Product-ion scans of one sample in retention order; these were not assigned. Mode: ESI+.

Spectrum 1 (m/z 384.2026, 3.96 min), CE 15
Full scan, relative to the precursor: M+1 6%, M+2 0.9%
158.0414 52
160.9917 63
187.1664 49
189.0588 47
231.9736 52
236.9396 100
279.0689 71
292.1578 55
303.1713 45
314.0813 56

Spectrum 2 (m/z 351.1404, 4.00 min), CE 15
175.0027 83
184.0328 70
206.0145 92
213.9921 68
218.0951 81
219.0750 74
250.9092 62
254.0462 100
291.0895 66
310.0734 62

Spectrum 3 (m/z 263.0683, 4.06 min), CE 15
133.9036 60
133.9128 71
135.1177 64
138.0634 72
150.9092 79
156.0953 81
165.0250 57
171.1158 53
224.0602 52
255.1325 100

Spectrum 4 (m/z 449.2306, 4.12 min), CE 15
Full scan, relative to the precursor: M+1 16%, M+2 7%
139.9804 70
181.0506 75
212.9946 72
227.1287 98
265.1223 67
267.0201 100
273.1027 62
275.1649 75
334.0789 63
449.2268 67

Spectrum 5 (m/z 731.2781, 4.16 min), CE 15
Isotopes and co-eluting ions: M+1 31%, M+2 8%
191.0745 22
209.0848 24
281.1054 14
297.1011 31
325.0956 11
349.0961 11
385.1162 100
386.1197 16
555.2462 32
731.2773 87

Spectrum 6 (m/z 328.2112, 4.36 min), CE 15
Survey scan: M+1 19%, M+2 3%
107.0848 41
209.8717 100
210.8759 16
227.8831 35
234.9053 13
245.8887 22
245.8996 12
264.9696 12
288.0365 13
328.2130 25

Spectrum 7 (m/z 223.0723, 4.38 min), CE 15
102.9308 58
105.0689 100
109.0242 72
110.9728 71
122.9483 78
144.0795 50
146.0172 68
152.0650 68
169.9298 52
209.0272 50

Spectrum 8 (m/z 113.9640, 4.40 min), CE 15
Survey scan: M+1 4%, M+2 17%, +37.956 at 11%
114.0671 100

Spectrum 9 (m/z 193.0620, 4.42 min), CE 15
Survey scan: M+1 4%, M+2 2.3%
104.0491 33
107.0480 70
109.9983 33
113.9626 39
129.0725 85
133.0114 51
135.9826 34
138.0658 46
145.0232 37
178.0792 100

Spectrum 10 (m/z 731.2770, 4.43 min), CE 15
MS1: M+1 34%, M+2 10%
191.0739 21
209.0839 16
281.1043 17
297.1006 28
325.0962 15
385.1160 100
386.1194 18
555.2452 39
556.2548 10
731.2756 64

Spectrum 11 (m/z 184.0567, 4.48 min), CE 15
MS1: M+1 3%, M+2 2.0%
101.9873 47
109.0771 38
144.0451 100
154.0544 28

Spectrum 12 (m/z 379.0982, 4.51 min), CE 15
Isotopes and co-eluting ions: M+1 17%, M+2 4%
126.0228 49
184.9936 74
220.0283 49
222.0235 81
222.8970 55
227.9926 74
240.9769 77
296.8409 49
297.8785 55
300.1547 100

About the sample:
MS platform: Waters SYNAPT G2-S
